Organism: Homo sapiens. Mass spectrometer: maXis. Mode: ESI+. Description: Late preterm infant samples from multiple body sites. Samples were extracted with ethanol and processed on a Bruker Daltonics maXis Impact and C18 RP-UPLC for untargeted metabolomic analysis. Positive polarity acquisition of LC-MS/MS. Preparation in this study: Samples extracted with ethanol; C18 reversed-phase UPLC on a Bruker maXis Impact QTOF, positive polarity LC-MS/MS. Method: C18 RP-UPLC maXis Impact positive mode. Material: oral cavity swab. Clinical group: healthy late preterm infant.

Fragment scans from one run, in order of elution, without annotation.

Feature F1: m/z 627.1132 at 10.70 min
99.0805 19
115.0759 16
117.0913 24
157.1055 24
175.1349 19
186.1243 22
203.0945 30
232.1159 29
313.1978 20
317.1738 20
331.2093 19
351.2281 17
371.2394 15
380.2507 54
389.2539 53
409.2670 41
409.7703 18
438.2933 56
438.7891 22
447.2946 76
467.3101 38
467.8130 23
496.3297 23
496.8341 15
505.3371 53
506.3395 19
525.3576 30
525.8602 18
554.3729 20
563.3796 46
583.3983 16
621.4211 53
623.0386 17
624.0344 100
625.0380 19

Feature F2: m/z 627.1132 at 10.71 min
117.0913 49
157.1040 19
157.1241 18
174.0733 15
175.1332 27
186.1235 19
203.0936 18
232.1148 19
233.1763 23
313.1978 20
331.2080 22
351.2304 17
371.2438 24
380.2483 35
380.7528 15
389.2530 64
390.2533 14
409.2680 46
409.7707 23
438.2897 42
438.7917 19
447.2963 65
448.3014 20
467.3119 33
467.8073 15
496.3342 29
496.8384 19
505.3376 71
525.3584 20
554.3737 14
563.3782 58
564.3869 18
583.3976 16
621.4210 52
622.4235 23
624.0361 100

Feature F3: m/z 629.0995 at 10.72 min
87.0457 2
115.0755 2
117.0921 6
157.1036 2
174.0740 2
175.1337 4
186.1249 2
203.0936 3
204.0925 2
215.1457 2
232.1138 2
233.1750 2
249.0622 2
313.2003 2
331.2105 2
342.2213 2
371.2371 2
380.2447 3
389.2520 6
390.2581 2
409.2684 5
438.2910 6
445.2776 2
447.2949 10
448.2953 2
467.3130 4
467.8105 2
496.3309 2
505.3337 6
506.3403 2
525.3541 2
554.3766 2
563.3782 6
621.4224 6
622.4298 2
629.1005 100

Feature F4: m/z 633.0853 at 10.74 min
99.0827 8
155.0768 7
174.0724 19
175.0703 12
203.0944 22
204.0902 5
207.0115 5
209.0340 12
232.1175 14
233.1150 6
247.0487 12
249.0632 18
251.0585 6
261.1355 13
305.0893 5
307.1052 12
313.1951 6
347.1342 5
365.1481 15
389.2569 6
423.1953 6
447.3000 7
481.2303 11
483.2280 5
505.3396 6
539.2750 6
563.3810 13
597.3163 7
621.4218 17
622.4276 5
629.0977 11
629.4357 100
629.7690 89
630.1035 42
630.4378 13
630.7698 6

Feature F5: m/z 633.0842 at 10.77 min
117.0917 5
155.0793 8
174.0727 16
175.0699 11
203.0934 18
204.0921 11
207.0166 5
209.0325 12
232.1166 12
233.1115 7
247.0510 8
249.0618 17
251.0619 7
261.1361 10
290.1593 5
305.0880 5
307.1057 11
347.1353 5
365.1460 14
389.2545 8
423.1942 9
447.2964 10
481.2344 9
483.2347 5
505.3390 9
539.2756 7
541.2667 7
563.3759 12
564.3836 8
597.3178 7
621.4218 16
629.1001 12
629.4360 79
629.7689 100
630.1059 48
630.4361 15

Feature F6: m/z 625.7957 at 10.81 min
117.0922 4
157.1232 3
175.1344 4
186.1243 3
233.1754 3
313.2004 3
331.2089 3
351.2296 5
371.2399 4
380.2474 4
380.7496 4
389.2521 10
393.9770 3
409.2708 8
409.7726 3
413.9795 3
438.2900 7
447.2953 11
467.3103 7
477.9921 5
478.9919 3
496.3304 3
496.8347 3
505.3397 9
540.0081 9
541.0112 9
554.3742 3
558.0245 3
559.0273 4
563.3789 9
564.3808 3
621.4237 7
622.0310 57
622.4296 4
623.0356 100
624.0377 16

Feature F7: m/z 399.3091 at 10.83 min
74.9388 5
115.9649 26
116.9710 9
118.9672 5
133.9751 18
149.9907 5
247.9320 5
373.9691 5
399.3108 100

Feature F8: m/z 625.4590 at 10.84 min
393.9720 3
475.9949 2
477.9894 4
540.0084 10
541.0117 3
558.0208 4
622.0328 100
623.0356 22

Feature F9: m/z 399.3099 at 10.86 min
115.9639 18
116.9729 12
117.9599 17
133.9738 12
176.9857 6
375.9597 6
379.3139 5
397.3287 5
399.3091 100

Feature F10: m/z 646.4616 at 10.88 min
115.9641 56
117.0920 36
133.9766 32
156.9924 69
158.9870 29
175.1313 19
186.1240 19
195.9205 25
213.9343 35
215.9263 18
231.9416 100
233.9373 35
236.9495 50
238.9449 25
254.9613 46
256.9583 22
290.1530 13
313.1981 24
337.1030 45
351.2260 18
371.2519 13
380.2480 19
389.2509 30
397.2391 16
409.2645 25
409.7732 15
425.2741 19
438.2871 21
445.2776 17
447.2957 38
448.3025 19
467.3199 20
496.3299 16
505.3366 39
563.3857 27
621.4252 36

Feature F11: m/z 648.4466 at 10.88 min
115.9643 12
117.0922 7
133.9734 5
135.9683 4
156.9933 10
157.1225 3
158.9876 5
174.0736 4
175.1340 5
213.9338 14
215.9274 3
231.9428 23
233.9369 10
236.9474 8
238.9420 4
254.9600 12
337.1064 35
338.1111 5
389.2494 4
409.2675 3
409.7685 5
438.2884 6
445.2746 4
447.2967 7
453.2815 4
467.3182 3
472.3042 4
496.8315 4
503.3246 3
505.3328 8
525.3515 3
525.8528 4
554.3724 4
563.3789 6
621.4260 7
648.4461 100

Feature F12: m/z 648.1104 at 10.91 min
115.0757 3
115.9654 5
117.0915 5
133.9745 5
156.9924 5
157.1068 3
175.1324 4
186.1259 4
203.0918 3
213.9330 5
215.9289 3
231.9427 10
233.1750 3
233.9400 4
236.9476 4
254.9573 6
313.1986 3
337.1061 22
371.2415 3
380.2484 6
380.7476 3
387.2408 3
389.2520 7
409.2698 5
423.2535 3
438.2895 6
438.7903 3
447.2976 11
448.3004 3
467.3129 5
496.3370 3
505.3400 7
525.3549 5
563.3784 6
621.4216 8
648.1124 100

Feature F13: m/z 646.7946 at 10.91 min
115.0771 28
115.9658 84
117.0916 81
133.9748 39
156.9908 77
157.1212 31
174.0742 40
175.1349 59
213.9349 62
215.9271 42
231.9422 71
232.1142 31
233.1754 42
233.9365 29
236.9474 42
254.9579 51
256.9543 37
313.1977 42
337.1050 100
351.2263 30
380.2539 29
380.7493 31
389.2512 65
409.2705 67
438.2875 50
438.7934 43
447.2957 75
467.3135 75
467.8172 31
496.3363 54
505.3350 93
525.3560 52
525.8615 28
563.3839 91
621.4200 79
622.4232 42

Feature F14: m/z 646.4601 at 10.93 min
99.0804 22
115.9645 30
117.0918 51
156.9912 37
157.1073 23
175.1331 46
186.1242 24
213.9329 37
231.9425 34
233.9369 23
236.9514 21
254.9570 30
313.2016 34
331.2121 39
337.1060 41
371.2406 29
380.2448 37
380.7491 21
389.2530 92
409.2714 72
409.7716 24
429.2814 23
438.2885 60
438.7935 32
447.2948 100
448.2967 24
467.3138 58
496.3321 34
496.8375 27
505.3365 74
525.3480 29
525.8505 19
563.3765 74
564.3863 25
621.4178 87
622.4238 30

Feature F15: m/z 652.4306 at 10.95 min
174.0722 13
175.0676 5
175.1328 4
203.0935 11
209.0317 5
231.1163 4
232.1151 12
233.1137 4
247.0457 7
249.0630 7
251.0588 4
261.1350 5
307.1027 9
337.1065 62
338.1096 11
357.2014 4
365.1476 11
389.2590 5
423.1891 7
447.2933 5
481.2279 5
505.3362 5
506.3412 4
539.2739 7
541.2717 4
563.3732 4
597.3115 4
621.4203 8
648.1182 4
648.4475 13
648.7837 100
649.0347 5
649.1154 90
649.4509 49
649.7744 9
650.1247 9

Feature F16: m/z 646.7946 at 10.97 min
115.9646 21
117.0921 74
157.1049 21
157.1238 33
175.1342 48
186.1254 39
213.9312 26
231.9420 36
233.1743 35
254.9595 22
313.2016 38
337.1042 33
351.2275 26
371.2449 23
380.2474 43
380.7492 21
389.2531 85
409.2701 66
409.7728 30
429.2842 19
438.2891 64
438.7937 44
447.2945 100
448.2965 24
467.3117 68
467.8161 31
496.3389 54
496.8395 21
505.3403 73
525.3571 27
525.8549 27
554.3785 22
563.3806 86
564.3828 21
621.4202 71
622.4266 36

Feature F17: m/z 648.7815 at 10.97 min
99.0822 4
115.9645 3
117.0916 9
157.1040 3
175.1327 5
186.1257 4
231.9442 3
233.1767 5
313.1996 6
331.2120 4
337.1059 12
351.2267 6
371.2432 5
380.2489 8
380.7495 3
389.2525 12
409.2690 11
409.7690 5
438.2907 10
438.7920 5
447.2947 14
448.2972 4
467.3108 7
467.8120 5
496.3370 5
496.8307 4
505.3363 10
506.3370 3
525.3565 6
525.8600 3
554.3738 3
563.3794 12
564.3857 5
621.4229 12
622.4246 4
648.7812 100

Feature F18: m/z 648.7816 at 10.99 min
117.0917 8
157.1061 4
175.1328 5
186.1246 5
203.0934 3
231.9410 3
233.1760 5
313.2034 6
331.2099 5
337.1066 10
351.2258 5
371.2433 6
380.2494 9
380.7462 3
389.2525 11
390.2559 3
409.2711 10
409.7719 6
429.2857 3
438.2927 9
438.7932 6
447.2962 15
448.3022 4
467.3115 9
467.8141 4
496.3354 7
496.8374 4
505.3383 10
525.3550 5
554.3793 3
554.8796 2
563.3790 13
564.3823 4
621.4216 13
622.4269 4
648.7827 100

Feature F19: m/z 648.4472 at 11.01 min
99.0809 2
115.0759 2
117.0917 6
157.1067 2
157.1223 2
175.1333 3
186.1246 2
233.1759 2
313.2016 4
331.2101 2
337.1066 5
371.2418 3
380.2470 5
380.7520 2
389.2516 6
409.2714 5
409.7702 3
429.2853 2
438.2896 6
438.7923 3
447.2962 9
448.2969 2
467.3112 6
467.8127 3
496.3306 5
496.8343 2
505.3373 7
506.3366 2
525.3549 4
525.8548 2
554.3734 2
563.3796 7
564.3818 2
621.4214 7
622.4291 3
648.4473 100

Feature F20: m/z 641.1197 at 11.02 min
108.0870 13
117.0917 47
157.1041 21
157.1235 21
175.1333 37
186.1244 25
233.1751 25
273.1879 13
313.2019 23
331.2089 24
342.2194 16
351.2279 27
351.7276 19
371.2433 16
380.2472 19
389.2530 64
390.2590 13
409.2689 46
409.7736 20
429.2838 15
438.2905 42
438.7915 21
447.2940 100
448.3022 15
467.3103 48
496.3364 33
496.8376 21
505.3376 57
506.3407 18
525.3536 24
525.8585 14
554.3752 14
563.3786 48
612.4183 12
621.4257 47
622.4252 16

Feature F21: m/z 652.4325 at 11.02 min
99.0807 3
155.0797 5
174.0724 12
175.0695 5
203.0917 6
207.0171 3
209.0322 4
232.1161 10
233.1142 4
247.0525 5
249.0647 12
261.1349 6
262.1369 4
305.1005 5
307.1029 6
309.0991 4
337.1066 31
338.1079 6
363.1380 3
365.1445 5
389.2518 3
423.1952 5
447.2975 7
481.2403 4
505.3366 7
539.2725 6
563.3796 8
597.3143 5
621.4263 7
622.4243 5
648.4445 11
648.7831 71
649.1172 100
649.4506 46
649.7852 11
650.1193 5

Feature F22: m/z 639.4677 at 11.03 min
99.0817 24
115.0770 27
117.0917 66
157.1042 17
157.1240 21
175.1338 54
186.1233 31
233.1748 42
313.2009 22
331.2099 17
371.2485 23
380.2464 54
380.7520 25
389.2551 63
400.2598 16
409.2687 67
409.7712 26
429.2832 16
438.2936 72
438.7908 34
447.2958 100
448.2985 23
467.3136 60
467.8096 29
496.3354 40
496.8352 23
505.3374 74
525.3564 30
525.8579 16
554.3783 21
563.3765 37
564.3831 18
583.3990 16
603.4119 16
621.4219 55
622.4214 18

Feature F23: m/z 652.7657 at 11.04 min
117.0915 7
154.0581 7
155.0790 11
174.0726 23
203.0943 14
207.0189 6
209.0316 13
232.1153 13
247.0530 9
249.0637 14
251.0555 10
261.1333 9
262.1366 10
307.1021 16
337.1049 76
338.1084 15
347.1413 10
363.1360 7
365.1459 14
367.1449 8
389.2543 13
423.1905 15
447.2964 13
481.2308 13
505.3398 18
537.2704 7
539.2720 15
563.3840 19
597.3119 8
621.4210 25
622.4259 8
648.7819 20
649.1167 100
649.4516 96
649.7852 34

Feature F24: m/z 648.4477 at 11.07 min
99.0817 2
117.0913 4
157.1046 2
157.1223 2
175.1337 3
186.1256 3
233.1753 2
313.1999 3
331.2121 2
337.1051 5
351.2280 3
371.2428 3
380.2472 5
380.7499 2
389.2526 6
390.2571 2
409.2689 7
409.7707 3
438.2910 6
438.7925 4
447.2947 10
448.2974 2
467.3096 6
467.8106 2
496.3331 4
496.8316 2
505.3352 7
506.3416 2
525.3561 3
525.8574 2
554.3751 2
563.3787 6
564.3837 2
621.4203 7
622.4241 2
648.4474 100

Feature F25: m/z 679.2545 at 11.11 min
115.9650 3
133.9756 4
157.1002 3
337.1055 49
338.1103 10
365.1370 100
366.1404 22
367.1488 5
677.4841 7

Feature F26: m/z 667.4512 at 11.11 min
115.9637 5
117.0910 8
133.9724 5
174.0757 7
175.1335 8
203.0933 8
204.0939 7
232.1115 11
233.1126 7
233.1774 9
261.1371 9
290.1572 16
325.1990 6
365.1375 8
380.7517 6
389.2462 10
409.2690 6
438.2932 18
447.2938 13
467.3105 11
505.3312 11
563.3697 8
583.8928 6
621.4255 12
648.1140 10
648.4434 7
664.4669 15
665.4935 5
667.4583 100

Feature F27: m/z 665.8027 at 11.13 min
81.0330 17
99.0810 29
115.0774 25
117.0917 46
133.9757 24
157.1072 19
157.1213 23
175.1340 30
233.1749 16
261.1354 15
331.2139 16
351.2300 23
365.1382 28
371.2392 27
380.2468 26
389.2210 16
389.2524 23
409.2715 26
409.7768 28
437.2812 15
438.2899 29
447.2954 35
467.3123 36
496.3330 32
503.3174 16
505.3368 45
506.3455 20
554.3701 18
554.8835 16
563.3842 23
564.3829 17
621.4231 27
663.4720 100

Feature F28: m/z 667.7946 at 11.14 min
99.0843 3
115.0789 4
117.0907 6
157.1043 3
174.0717 3
175.1308 5
186.1264 4
232.1164 4
244.1695 4
313.1964 3
313.7046 3
322.2081 6
342.2197 4
365.1373 3
371.2447 4
380.2533 9
389.2521 5
390.2559 3
409.2700 9
409.7712 5
423.1914 3
438.2866 9
447.2989 8
467.3128 7
495.8337 5
496.3355 7
505.3351 6
525.3530 4
554.3746 4
554.8774 4
561.3567 4
563.3782 9
621.4179 10
664.4661 4
665.4997 3
667.7922 100

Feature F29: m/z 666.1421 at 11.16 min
115.0758 45
117.0905 75
157.1023 29
157.1224 23
175.1339 69
186.1258 39
331.2134 38
342.2215 34
351.2295 27
380.2491 29
380.7460 31
389.2550 71
408.2632 22
409.2670 44
409.7737 34
429.2823 28
438.2864 66
438.7920 38
445.2771 23
447.2951 78
467.3116 67
496.3305 48
496.8346 24
503.3173 38
505.3351 53
506.3418 34
525.3488 37
554.3759 22
563.3759 69
621.4198 100
622.4236 25
663.4653 78
664.4720 26

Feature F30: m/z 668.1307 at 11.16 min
99.0802 4
115.0765 4
117.0920 10
174.0722 4
175.1341 7
186.1239 4
249.0623 3
322.2065 4
331.2119 4
351.2260 5
371.2390 6
380.2491 7
380.7472 4
389.2546 9
409.2697 8
409.7732 4
429.2889 4
438.2907 10
438.7938 7
445.2783 5
447.2969 13
466.2995 4
467.3112 7
467.8120 5
496.3318 7
496.8341 5
503.3180 3
505.3391 8
506.3391 4
554.8802 4
563.3771 7
564.3870 3
621.4258 11
622.4222 5
668.1332 100

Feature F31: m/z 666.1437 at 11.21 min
99.0814 26
108.0857 21
117.0916 61
157.1048 41
157.1231 32
175.1341 57
186.1262 32
233.1749 31
273.1885 22
313.1989 34
331.2092 38
351.2271 24
371.2447 39
380.2459 50
389.2520 72
409.2711 62
409.7733 26
429.2846 24
438.2918 85
438.7914 40
447.2935 100
448.2979 30
467.3124 51
467.8144 36
496.3316 55
496.8331 25
505.3364 98
506.3391 30
525.3527 45
525.8496 21
563.3790 74
564.3851 34
621.4196 84
622.4283 41
663.4670 37
664.4728 22

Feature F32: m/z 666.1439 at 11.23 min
117.0917 98
175.1342 61
186.1254 20
233.1771 23
313.2007 27
331.2094 24
342.2173 24
351.2277 47
371.2402 34
380.2484 49
380.7543 29
389.2529 100
390.2554 23
409.2682 69
409.7696 32
429.2856 22
438.2894 77
438.7924 32
447.2959 95
448.2979 22
467.3112 59
467.8157 28
487.3250 23
496.3338 52
496.8344 38
505.3379 83
506.3382 21
525.3575 30
525.8513 23
563.3773 89
564.3843 28
583.3978 21
621.4225 70
622.4236 30
663.4722 25
664.4723 21

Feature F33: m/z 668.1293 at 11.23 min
117.0915 7
157.1037 3
175.1331 5
186.1239 6
233.1737 2
313.2001 4
331.2120 4
342.2214 2
351.2259 4
351.7295 2
371.2433 4
380.2464 8
380.7520 3
389.2523 10
409.2704 9
409.7679 3
429.2839 2
438.2900 11
438.7921 6
447.2933 11
448.2968 3
467.3108 8
467.8155 3
496.3320 5
496.8343 3
505.3378 10
506.3404 3
525.3591 4
525.8547 4
554.3764 3
563.3810 7
564.3805 3
583.3966 2
621.4193 10
622.4252 3
668.1290 100

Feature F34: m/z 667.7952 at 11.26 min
99.0822 2
117.0917 4
157.1031 2
175.1328 2
186.1247 2
215.1452 1
233.1767 2
313.1999 2
331.2096 3
351.2245 3
371.2404 2
380.2448 5
380.7502 2
389.2523 6
390.2545 1
409.2688 6
409.7719 3
438.2891 8
438.7917 3
439.2975 1
447.2943 9
448.2972 2
467.3108 6
467.8125 3
496.3298 3
496.8322 2
505.3358 7
506.3404 2
525.3530 3
525.8561 2
554.3773 3
563.3801 6
583.3990 1
621.4222 7
622.4257 2
667.7950 100

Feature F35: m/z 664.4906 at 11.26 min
115.0750 21
117.0920 64
157.1051 27
175.1331 53
186.1259 38
215.1434 17
233.1772 35
313.2004 42
331.2123 29
351.2270 39
371.2430 35
380.2476 65
380.7485 22
389.2506 73
390.2569 18
409.2687 72
409.7686 35
429.2841 20
438.2911 82
438.7915 36
447.2946 100
448.3005 21
467.3127 85
467.8106 34
487.3267 19
496.3341 58
496.8323 37
505.3361 92
506.3375 27
525.3521 53
525.8539 22
554.3734 22
554.8794 20
563.3778 81
621.4203 81
622.4263 33

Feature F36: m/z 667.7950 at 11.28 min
99.0817 2
117.0917 5
157.1053 2
157.1241 2
175.1342 3
186.1253 3
215.1448 1
233.1752 2
313.1997 3
331.2097 2
342.2238 1
351.2261 3
371.2424 3
380.2475 4
380.7481 2
389.2516 7
409.2701 6
409.7727 3
438.2897 7
438.7892 3
447.2951 8
448.2974 2
467.3110 6
467.8135 2
496.3319 5
496.8329 3
505.3364 6
506.3412 2
525.3550 3
525.8557 2
554.3748 2
563.3786 6
564.3823 2
621.4204 7
622.4249 2
667.7950 100

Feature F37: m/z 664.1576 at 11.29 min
99.0815 20
117.0912 71
157.1054 28
157.1210 28
175.1335 50
186.1254 45
215.1456 20
233.1747 27
244.1661 21
313.1988 27
331.2101 32
351.2261 28
371.2409 26
380.2487 61
380.7505 22
389.2522 72
409.2679 96
409.7703 33
429.2873 24
438.2902 86
438.7895 35
447.2939 100
448.2980 24
467.3118 51
467.8139 47
496.3323 60
496.8372 32
505.3368 84
506.3400 20
525.3530 36
525.8593 25
554.3748 31
563.3793 76
564.3842 29
621.4221 75
622.4265 26

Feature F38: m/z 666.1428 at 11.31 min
99.0825 17
115.0764 22
117.0916 44
157.1049 22
157.1219 25
175.1340 42
186.1251 28
233.1758 24
313.2000 28
331.2090 33
342.2223 20
351.2256 36
371.2441 28
380.2462 41
389.2524 73
390.2555 22
409.2704 75
409.7694 24
429.2839 19
438.2905 78
438.7950 39
447.2943 100
448.2984 24
467.3125 64
467.8132 29
496.3322 54
496.8372 32
505.3376 77
506.3429 26
525.3546 32
525.8561 18
554.3770 30
563.3790 78
564.3828 25
621.4225 79
622.4293 31

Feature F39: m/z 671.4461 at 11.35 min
249.0670 2
667.4628 5
667.7950 75
668.1299 100
668.4637 58
668.7997 19
669.1315 6

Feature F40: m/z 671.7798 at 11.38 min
174.0716 3
203.0925 2
249.0643 4
307.1045 2
365.1481 2
481.2358 2
505.3375 2
539.2738 2
563.3820 2
597.3229 2
621.4207 4
667.7974 10
668.1301 100
668.2691 2
668.4639 70
668.7994 39
669.1350 11
669.4677 3
